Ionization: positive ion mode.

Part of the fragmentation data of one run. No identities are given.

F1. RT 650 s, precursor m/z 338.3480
      m/z         I
  177.166         8
  149.139         9
  135.120        30
  125.097        13
  123.123        16
  122.107         6
  121.106        32
  114.136         6
  114.096         8
  111.121        17
  111.084         9
  109.105        21
  108.093         6
  107.092        46
  100.075         8
   99.089         8
   98.104         8
   97.105        91
   97.070        32
   96.094         5
   95.090       100
   93.099         6
   93.073        65
   92.053        13
   91.058        39
   86.099         6
   86.062        22
   85.105        16
   84.090         6
   83.089        79
   82.078         6
   81.074        49
   79.059        56
   77.043        18
   69.072        44
   67.058        14

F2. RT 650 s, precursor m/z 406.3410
      m/z         I
  390.340         6
  366.299         6
  361.340        15
  360.381        11
  360.332       100
  348.350         5
  346.040        18
  338.346         5
  300.149        22
  297.230         7
  295.156        15
  286.176        12
  265.971         6
  254.252         6
  251.200         6
  248.169         7
  226.140         5
  222.138         5
  219.904         5
  217.027         7
  178.134         7
  176.120        14
  172.106         8
  165.017         5
  163.127         8
  142.943         6
  133.020         6
   63.021         5

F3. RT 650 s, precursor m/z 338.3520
      m/z         I
  303.305         9
  296.335        13
  149.140         9
  142.163         7
  135.119        20
  125.100        13
  121.105        25
  114.095        14
  112.124        16
  111.119        11
  111.085        21
  109.105        19
  107.087        37
  105.074        11
  100.118         9
  100.080        20
   98.105        11
   97.105        57
   97.069        48
   96.085        17
   95.090        38
   93.074       100
   91.058        26
   86.099         7
   85.105        24
   83.089        54
   83.055        10
   81.075        46
   80.062        14
   79.057        36
   77.041         8
   72.085         8
   72.047         9
   71.090        14
   69.073        35
   67.058        17

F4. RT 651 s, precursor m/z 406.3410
      m/z         I
  368.395         3
  364.414         6
  362.349         4
  361.337        16
  360.331       100
  348.038         4
  335.339         4
  307.003         5
  285.117         4
  281.900         7
  280.999         4
  262.262         3
  250.173        15
  225.021         4
  205.161         4
  203.145         4
  191.057         4
  189.109         4
  184.085         4
  177.041         3
  165.027         4
  161.047         4
  159.126         4
  131.087         4
  121.052         4
  116.059         5
  111.084         4
  107.057         5
  105.039         5
   97.104         5
   93.073         5
   91.059         8
   81.019         4

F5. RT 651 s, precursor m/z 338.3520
      m/z         I
  338.348         8
  320.337         8
  296.338        11
  254.295         7
  151.147        12
  149.138        16
  142.129        10
  135.122        24
  125.100        22
  121.105        33
  114.131        11
  114.099        16
  111.083        33
  109.104        19
  107.088        63
  105.076        16
  100.078        48
   98.071        10
   97.105        84
   97.069        52
   95.088        66
   93.072       100
   92.059        14
   91.059        29
   86.062        10
   85.104        21
   85.066         7
   84.092         9
   84.084        13
   83.089        84
   83.054        13
   81.071        43
   79.058        52
   77.043         9
   69.073        46
   67.057        16

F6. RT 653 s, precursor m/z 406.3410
      m/z         I
  390.949         6
  378.221         5
  364.119         5
  361.332         5
  360.332       100
  321.323         5
  309.205         5
  250.094        12
  214.043         6
  208.039         9
  178.108         6
  165.017         8
  153.092         5
  150.100         6
  149.057        16
  143.089         5
  142.080         5
  131.868         5
  104.986         5

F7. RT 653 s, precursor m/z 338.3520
      m/z         I
  296.329         7
  163.154         8
  149.137        13
  135.120        37
  125.100        11
  123.119        19
  122.108        12
  121.105        49
  119.089         6
  114.095        19
  111.120        13
  111.085        33
  109.133         7
  109.105        28
  107.091        38
  100.118        10
  100.079        45
   97.106        85
   97.068        54
   96.088         6
   95.089        72
   93.075        87
   91.058        28
   86.103         8
   86.064        15
   85.105         6
   83.088       100
   83.053        13
   81.074        75
   79.057        51
   77.043        21
   72.084        12
   69.073        35
   67.057        20
   57.074         6
   55.058         7

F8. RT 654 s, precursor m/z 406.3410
      m/z         I
  406.344        10
  391.287         7
  362.336         5
  361.343        30
  360.330       100
  330.177         5
  321.337         6
  271.151         5
  259.149         6
  236.160         5
  196.995         5
  171.105         5
  150.097         6
  131.089         6
  105.033         5

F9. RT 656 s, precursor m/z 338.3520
      m/z         I
  177.169        11
  163.155         9
  149.136        13
  128.111         8
  125.095        19
  122.107         9
  121.106        39
  114.096        18
  111.123        23
  111.084        32
  109.106        32
  107.089        60
  105.073         8
  100.079        36
   98.106         9
   98.069        10
   97.105        76
   97.069        60
   95.090       100
   93.074        93
   92.060        10
   91.057        36
   86.102         9
   86.065        21
   85.105        23
   84.093        12
   83.089        62
   83.052        12
   82.080         7
   81.074        76
   79.057        41
   77.043        13
   72.084        16
   69.074        51
   67.057        19
   55.057        20

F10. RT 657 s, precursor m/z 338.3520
      m/z         I
  181.156         9
  149.137        12
  142.161         9
  139.118         9
  136.122         8
  135.122        31
  125.096        22
  123.124         9
  121.106        34
  114.097        17
  111.122        23
  111.088        23
  109.106        31
  107.090        55
  105.073        14
  100.079        39
   97.106        93
   97.067        47
   95.089       100
   94.076        10
   93.074        80
   91.058        32
   86.107        12
   86.064        14
   85.106        12
   83.089        96
   83.052        28
   82.068        11
   81.075        50
   79.059        46
   77.043        13
   72.084        10
   71.090        22
   70.079        10
   69.074        74
   67.057        13

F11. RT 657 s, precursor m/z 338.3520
      m/z         I
  296.340         9
  281.045         6
  163.154         9
  149.142         7
  135.122        33
  128.114         9
  123.118        13
  121.105        46
  114.095        21
  111.120        23
  111.084        18
  109.105        16
  109.096        10
  107.091        36
  104.095        14
  103.061         6
  100.079        26
   98.107         8
   97.106        67
   97.068        49
   96.089         7
   95.090       100
   93.074        63
   91.057        36
   86.065        22
   83.090        86
   83.052        14
   81.074        83
   80.061         6
   79.058        47
   77.040        15
   71.087        21
   70.077        10
   69.073        47
   67.058        20
   55.054         6

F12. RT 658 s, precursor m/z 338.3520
      m/z         I
  296.333         9
  195.176         6
  167.147         6
  149.141         6
  139.119        11
  135.123        19
  125.102        21
  123.122        13
  121.105        34
  114.094         9
  111.122        18
  111.087        29
  109.106        33
  107.087        47
  105.076        13
  100.082        28
   97.105       100
   97.069        42
   96.095         6
   95.089        70
   93.074        47
   91.058        33
   86.103         9
   86.064         8
   85.104        12
   85.071        13
   83.090        70
   83.051         6
   82.078        11
   81.073        46
   79.059        24
   77.045        19
   72.087        15
   71.088         7
   69.073        45
   67.057        26

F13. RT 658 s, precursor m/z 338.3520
      m/z         I
  321.314         8
  149.135        30
  139.111        17
  135.121        35
  125.097        22
  123.122        10
  121.105        44
  111.124        16
  111.086        29
  109.105        35
  107.088        51
  105.077         7
  100.111        10
  100.080        47
   98.108         8
   97.105        43
   97.069        36
   96.089         7
   95.091        89
   93.073       100
   92.057         8
   91.059        17
   86.102         9
   83.089        75
   83.053        12
   82.078         8
   81.074        61
   80.063        11
   79.058        55
   77.043        34
   72.083         7
   72.050         9
   71.088         8
   69.074        75
   67.056         9
   55.021         7

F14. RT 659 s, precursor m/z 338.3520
      m/z         I
  322.326         5
  321.329         6
  149.137        20
  135.121        34
  125.098        16
  123.121        12
  121.105        61
  116.062         6
  114.095        10
  111.123        21
  111.083        38
  109.107        33
  107.091        67
  105.071        20
  100.079        35
   97.104        61
   97.069        48
   96.091        11
   95.089        80
   94.074        11
   93.075        66
   91.058        23
   86.101        10
   86.061        11
   85.107         8
   84.089         9
   83.089       100
   83.051        11
   81.074        78
   79.059        48
   77.043        20
   72.086        14
   71.089         6
   69.074        61
   67.058        34
   55.061         7

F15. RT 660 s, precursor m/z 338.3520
      m/z         I
  251.912         9
  167.147         8
  135.121        39
  125.094         7
  121.104        15
  114.098        18
  111.124        17
  111.084        34
  109.105        30
  108.100         7
  107.091        57
  105.074        13
  100.120         7
  100.078        28
   98.107         9
   97.105        73
   97.070        32
   95.088        65
   94.078         9
   93.073       100
   91.057        26
   86.099        10
   86.067         7
   85.110         8
   84.088         9
   83.090        79
   82.077         8
   81.073        58
   80.053        12
   79.058        44
   77.043        25
   72.084        11
   71.088        11
   70.077         7
   69.074        62
   67.058         9

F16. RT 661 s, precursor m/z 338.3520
      m/z         I
  296.331        18
  212.244         9
  139.115        10
  136.122         9
  135.123        23
  128.111        12
  125.103        24
  121.107        46
  114.095        15
  111.123        11
  111.086        35
  109.107        23
  107.090        56
  105.074        16
  100.119        10
  100.079        26
   97.105        77
   97.069        33
   95.089       100
   94.075         9
   93.074        88
   91.058        33
   86.096         9
   86.064        17
   85.105        22
   84.086        15
   83.090        82
   83.053        13
   82.078        13
   81.073        82
   79.060        29
   77.041        14
   72.084        15
   71.090        16
   69.073        48
   67.058        29

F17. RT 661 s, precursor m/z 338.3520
      m/z         I
  240.155         7
  170.197         9
  149.139         9
  142.168         6
  139.134         8
  139.117        13
  135.119        41
  125.101        24
  123.126         8
  121.107        70
  114.135         6
  114.094        19
  111.085        24
  109.107        42
  107.090        43
  105.079         8
  100.085        13
  100.075         7
   98.107         7
   97.105        78
   97.070        69
   95.089        58
   93.074       100
   91.057        22
   86.102        27
   86.061        21
   85.106        20
   83.089        76
   83.052        11
   81.073        72
   79.059        50
   79.046        12
   77.041        20
   71.088         9
   69.075        48
   67.057        20

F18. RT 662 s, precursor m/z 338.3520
      m/z         I
  171.155        15
  149.137         9
  135.123        14
  126.100         8
  125.101         9
  123.121        12
  122.108         6
  121.104        37
  119.084         9
  114.099        16
  111.121        22
  111.084        28
  110.106         6
  109.106        21
  107.090        49
  105.075         7
   97.105        47
   97.071        25
   95.089        88
   94.076         7
   93.073       100
   92.064         6
   91.058        21
   86.102        19
   86.061         8
   84.091         8
   83.089        60
   83.053         9
   81.074        20
   79.058        40
   77.045        12
   71.087         7
   69.073        54
   68.057         9
   67.058         9
   55.055         6

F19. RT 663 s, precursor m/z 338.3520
      m/z         I
  296.338        15
  177.171         8
  149.138        32
  135.122        57
  128.118         9
  125.100        18
  123.120         8
  122.105         7
  121.106        29
  114.096        19
  111.088        37
  109.105        37
  107.089        42
  105.079        11
  100.085         9
  100.078        12
  100.070        15
   98.108        12
   98.074        10
   97.104        56
   97.068        69
   96.092        22
   95.089        77
   93.073        96
   91.058        10
   86.097        22
   86.063        26
   84.093        18
   83.090        76
   81.074       100
   79.057        50
   77.043        30
   72.085        15
   69.074        50
   67.056         9
   67.049        10

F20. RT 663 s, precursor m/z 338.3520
      m/z         I
  296.337        19
  281.057        11
  280.900         8
  265.026        29
  151.152         8
  149.140        15
  139.117        12
  135.122        13
  133.108        11
  128.121        22
  128.051         9
  123.120        12
  122.109         8
  121.103        34
  112.117         9
  111.123        37
  111.083        34
  109.105        11
  107.088        56
  100.077        28
   98.107        13
   97.105        62
   97.067        40
   95.091        38
   93.074       100
   91.059        35
   86.100        15
   86.063        23
   83.089        76
   81.075        59
   79.058        69
   78.047        12
   72.085        17
   71.089        26
   69.074        52
   67.059        18

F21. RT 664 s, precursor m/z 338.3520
      m/z         I
  281.056        13
  266.031         8
  265.033        19
  250.997         7
  248.995        30
  149.137         7
  136.128         8
  126.102        11
  125.102        12
  123.118         7
  121.110        20
  121.101         7
  114.095         8
  111.119        10
  111.086        21
  109.108         9
  107.090        26
  100.115        10
  100.082        11
   97.107        45
   97.069        32
   96.092        14
   95.089       100
   94.075        12
   93.073        17
   91.057        28
   86.066         7
   85.106         8
   83.089        68
   83.053         8
   81.073        28
   79.061        25
   77.039        10
   71.086        19
   69.075        26
   67.059        10

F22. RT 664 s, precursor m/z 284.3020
      m/z         I
  284.300        94
  268.260        10
  244.281         7
  226.257         7
  224.032         7
  223.938         7
  202.825        10
  201.035         7
  195.094         7
  186.145        12
  175.089         7
  156.962        14
  150.074         7
  140.148         8
  140.125         8
  138.956        12
  132.098         9
  131.134         7
  125.100         6
  117.118         9
  116.114        21
  107.098        17
  106.091        39
  103.102         7
  102.094        71
   97.066         6
   95.090         8
   88.080       100
   86.063        23
   83.086         8
   81.074        15
   77.041         7
   74.064        13
   72.052         7
   72.046         9
   71.052        12

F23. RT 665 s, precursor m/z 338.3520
      m/z         I
  283.077        11
  282.060        14
  281.061        44
  265.028        35
  250.985        16
  249.998        14
  248.997        30
  207.035        12
  191.008        20
  149.135        16
  135.119        30
  125.102         8
  123.118        14
  121.106        39
  114.095        30
  111.123        13
  111.086         8
  110.105         8
  109.105        19
  108.092        16
  107.091        39
  100.080        26
   98.112        13
   97.106        42
   97.098        17
   97.072        15
   95.089        75
   93.076        55
   91.056        29
   86.100        13
   83.090       100
   83.052        12
   81.074        39
   79.058        45
   69.073        37
   67.057        20

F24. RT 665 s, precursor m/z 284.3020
      m/z         I
  284.305        61
  240.924         3
  240.231         6
  230.098         4
  214.222        10
  180.011        11
  150.060         4
  148.097         7
  144.143         4
  144.065         8
  133.061         6
  130.136         4
  130.123         5
  128.052         8
  126.139         5
  116.119         8
  109.101         8
  107.087         3
  107.071         4
  106.088        12
  102.095        48
   95.087        11
   93.075         7
   92.064         4
   89.087         4
   88.079       100
   83.089         3
   81.072         4
   78.989         3
   74.068        14
   72.087         3
   72.049         9
   71.093         5
   70.066        10
   67.056         8
   55.055         4

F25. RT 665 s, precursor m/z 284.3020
      m/z         I
  270.289        16
  268.276         8
  217.088         4
  188.101         7
  186.189         4
  172.172         4
  156.970         9
  148.096         5
  144.140        11
  143.092         5
  138.959        11
  130.132        13
  130.022         4
  125.097         6
  122.969         4
  116.111        10
  114.092         4
  106.089        17
  105.072         4
  104.963         4
  102.096        37
  100.085         5
  100.074         7
   95.085         8
   91.057        12
   88.079       100
   86.100         4
   85.100         5
   83.093        11
   81.074        16
   79.056        11
   76.073         5
   74.065        10
   70.070         9
   69.074         4
   65.040         4

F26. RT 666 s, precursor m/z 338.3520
      m/z         I
  283.061        19
  282.056        13
  281.076        39
  281.059       100
  267.007        23
  266.026        27
  265.027        70
  250.995        26
  250.002        15
  248.995        81
  209.034        16
  207.037        48
  192.983        14
  149.138        16
  135.123        41
  125.099        22
  123.119        13
  121.104        27
  114.096        18
  111.120        16
  111.085        21
  109.107        27
  107.089        37
  100.080        23
   97.105        65
   97.098        17
   97.067        37
   95.092        54
   93.073        48
   86.101        13
   85.104        13
   83.089        88
   81.073        68
   79.058        37
   69.073        26
   67.055        19

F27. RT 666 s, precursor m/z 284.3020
      m/z         I
  284.299        46
  267.025         5
  252.976         4
  251.975         4
  249.980         7
  247.982         5
  244.276         7
  215.225         8
  204.017         6
  200.199         5
  193.982         4
  189.171         4
  178.975         6
  157.062         5
  156.962        17
  128.062         4
  121.098         4
  116.110        10
  110.111         6
  109.105        11
  106.090        14
  102.096        30
   97.105         4
   95.094         5
   93.074         5
   88.079       100
   84.086        15
   83.092        13
   77.047         4
   74.065        14
   72.085         4
   72.046         4
   71.088         9
   71.055         8
   70.069        18
   57.038         4

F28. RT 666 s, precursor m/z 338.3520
      m/z         I
  282.827        11
  282.060        23
  281.057        40
  266.031        29
  265.028        42
  251.995        12
  248.997       100
  208.035        15
  207.037        15
  205.022        10
  149.136        32
  135.120        35
  125.100        13
  123.123        12
  121.106        39
  121.099        10
  119.085        13
  114.096        17
  111.123        13
  109.106        25
  107.087        24
  100.081        28
   98.112        10
   97.105        44
   97.068        20
   95.089        47
   93.074        95
   83.089        44
   81.073        32
   79.057        18
   78.049        10
   77.040        25
   73.050        10
   69.072        43
   67.058        10
   55.057        12

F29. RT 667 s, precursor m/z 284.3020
      m/z         I
  284.304        49
  249.990         6
  233.051        13
  230.094         8
  228.235         7
  204.009        16
  201.210         7
  186.194        17
  174.082         6
  165.080         7
  156.973        18
  138.954        38
  132.108         8
  131.088         7
  130.127        11
  129.074         8
  128.117         7
  116.111        29
  109.102         6
  108.071         6
  106.087        30
  104.098        12
  102.095        46
   97.104        14
   97.069        10
   95.090        13
   93.072        12
   88.096        25
   88.081       100
   86.063         7
   81.074        12
   79.059         6
   74.063        12
   72.053        35
   70.067        27
   69.075        32

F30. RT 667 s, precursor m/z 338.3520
      m/z         I
  296.344        12
  283.063        13
  281.063        52
  267.007        16
  266.029        13
  265.025        88
  250.983        14
  249.992        18
  248.998        57
  223.040        17
  209.018        12
  207.040        13
  205.022        12
  192.981        12
  191.006        17
  139.119        16
  135.127        22
  111.121        12
  111.084        28
  107.088        21
  100.079        16
   98.101        16
   97.106        66
   97.068        34
   95.091        79
   93.075       100
   91.059        29
   86.066        13
   85.105        12
   83.090        70
   83.051        20
   81.073        58
   79.058        31
   77.042        15
   69.072        55
   67.057        20

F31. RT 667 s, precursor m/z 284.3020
      m/z         I
  269.315         7
  268.268         6
  252.947         6
  252.000         7
  246.982         7
  226.896         7
  218.951         6
  214.219         6
  192.985         8
  178.970        12
  172.166         6
  150.135         6
  149.093         6
  138.955        11
  137.979         9
  109.080        13
  107.086         6
  106.095         6
  106.084         7
  105.073         7
  103.098        18
  102.097        20
  100.082         8
   95.085         6
   94.077         6
   89.081         6
   88.079       100
   85.105         6
   83.089         7
   82.990         8
   77.040         6
   73.092         6
   71.087        14
   70.067        27
   69.072        12
   68.058         7

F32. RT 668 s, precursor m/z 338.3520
      m/z         I
  281.065        16
  266.029        15
  265.041        13
  265.021        43
  249.998        34
  248.993        44
  207.036        13
  171.012        10
  153.135        16
  137.141        12
  135.119        15
  131.084        12
  125.097        19
  121.105        28
  114.091        26
  111.088        27
  110.100        16
  109.105        26
  107.087        63
  105.074        13
  100.080        44
   97.106        84
   97.069        29
   95.089       100
   93.075        74
   91.058        17
   86.109        11
   86.063        14
   85.107        13
   83.090        62
   81.074        59
   79.059        31
   72.085        13
   69.073        26
   67.060        12
   67.052        14

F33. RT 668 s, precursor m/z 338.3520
      m/z         I
  282.058        16
  281.068        13
  281.054        33
  267.022        23
  266.034        19
  252.971        15
  249.994        27
  248.993        35
  149.121        22
  135.124        17
  125.102        15
  121.104        71
  114.099        14
  111.123        30
  111.084        30
  109.104        14
  107.090        74
  100.109        18
  100.080        64
   97.105        93
   97.068        36
   95.090        78
   93.075       100
   91.066        14
   91.057        25
   86.103        12
   86.061        16
   85.105        24
   83.089        91
   83.052        20
   81.074        67
   79.058        48
   77.042        16
   69.074        62
   67.058        17
   55.060        13

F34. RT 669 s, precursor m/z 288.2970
      m/z         I
  275.137         6
  270.296        13
  242.250         5
  224.054         5
  223.089         6
  215.043         5
  205.021         6
  192.992         7
  147.067         7
  138.956         5
  108.048        19
  106.091        16
  102.091        14
   91.059         5
   88.078       100
   86.107         5
   81.073         6
   71.090        10
   70.070        28

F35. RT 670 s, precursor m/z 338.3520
      m/z         I
  303.322         8
  296.337        36
  224.027        10
  205.021        20
  177.164         9
  149.140        11
  139.117         7
  135.123        13
  123.116        11
  123.091         7
  121.105        55
  114.130         8
  114.098        18
  111.081        40
  109.105        57
  108.087        19
  107.089        25
  105.075         9
  100.083        31
   97.105       100
   97.067        41
   95.087        49
   93.073        58
   91.057         9
   86.063        10
   83.090        66
   83.057         6
   82.076        15
   81.073        68
   79.059        46
   77.041        21
   72.084        10
   71.085         6
   69.081         8
   69.073        39
   67.056        28

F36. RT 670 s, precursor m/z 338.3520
      m/z         I
  265.027        16
  250.990        11
  249.000        22
  208.041        14
  135.124        29
  125.099        35
  121.104        40
  114.096        11
  111.122        13
  111.084        32
  110.100         9
  109.104        35
  107.088        72
  105.078        22
  100.080        27
   97.104        77
   97.071        25
   96.094        11
   95.091        89
   93.074        69
   91.056        44
   86.101        14
   86.064        12
   83.090       100
   83.055        17
   82.081        13
   81.074        92
   79.060        31
   78.043        12
   77.041        19
   72.087        27
   71.088        30
   71.046        11
   69.073        68
   68.061        13
   55.054        15

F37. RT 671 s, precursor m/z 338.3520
      m/z         I
  320.348        15
  276.716        11
  268.000        10
  248.992        10
  207.041        17
  139.117        11
  137.137        29
  128.111        17
  125.093        24
  123.119        16
  121.106        85
  114.132         9
  114.099        11
  111.084        16
  109.105        42
  107.088        45
  105.076         9
  100.080        18
   99.120         9
   97.106       100
   97.069        25
   95.089        72
   93.074        48
   91.058        38
   86.101        12
   86.067        11
   84.094        10
   83.086        31
   83.074        12
   81.073        54
   79.058        40
   77.042        15
   72.082        30
   72.046         9
   69.073        46
   67.056        11

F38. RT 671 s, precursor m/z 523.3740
      m/z         I
  523.375       100
  406.138         3
  393.403         4
  342.123         4
  328.995         3
  320.005         3
  314.278         5
  313.311         3
  313.268         4
  298.366        10
  270.280        14
  247.147         5
  238.228         3
  238.151         5
  223.001         3
  211.903         3
  211.100         9
  201.170         4
  187.090         4
  185.141         5
  161.892         8
  147.122         4
  135.085         3
  122.051         4
   81.075         3
   73.028         4

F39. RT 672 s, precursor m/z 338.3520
      m/z         I
  278.905         7
  265.025         8
  262.947         9
  235.255         8
  141.074         7
  139.118        12
  135.121        23
  123.120        12
  121.109        33
  112.090         8
  111.086         9
  109.107        22
  107.090        34
  100.082        31
   97.102        52
   97.070        41
   97.030         8
   95.088        78
   93.074        81
   91.059        20
   91.051         9
   89.921         9
   86.104        15
   86.068         9
   84.093        19
   83.091       100
   83.055        13
   82.074        10
   81.072        18
   79.064        25
   79.056        75
   77.035        11
   71.084        16
   70.076         9
   69.074        68
   67.061        13

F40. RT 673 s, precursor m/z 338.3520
      m/z         I
  296.336        12
  139.118        13
  134.111         9
  131.090        10
  128.149        13
  125.096        33
  121.104        22
  114.095        14
  112.090        12
  111.120        31
  111.082        11
  109.106        53
  107.088        58
  105.075        12
  100.079        16
   98.114        12
   97.104       100
   97.069        45
   96.094        13
   95.090        69
   94.074        12
   93.075        74
   91.057        69
   86.104        16
   85.109        10
   83.090        87
   83.052        34
   81.075        88
   80.065        30
   79.059        89
   77.046        30
   72.082        14
   72.056        13
   70.074        12
   69.072        33
   55.058        29
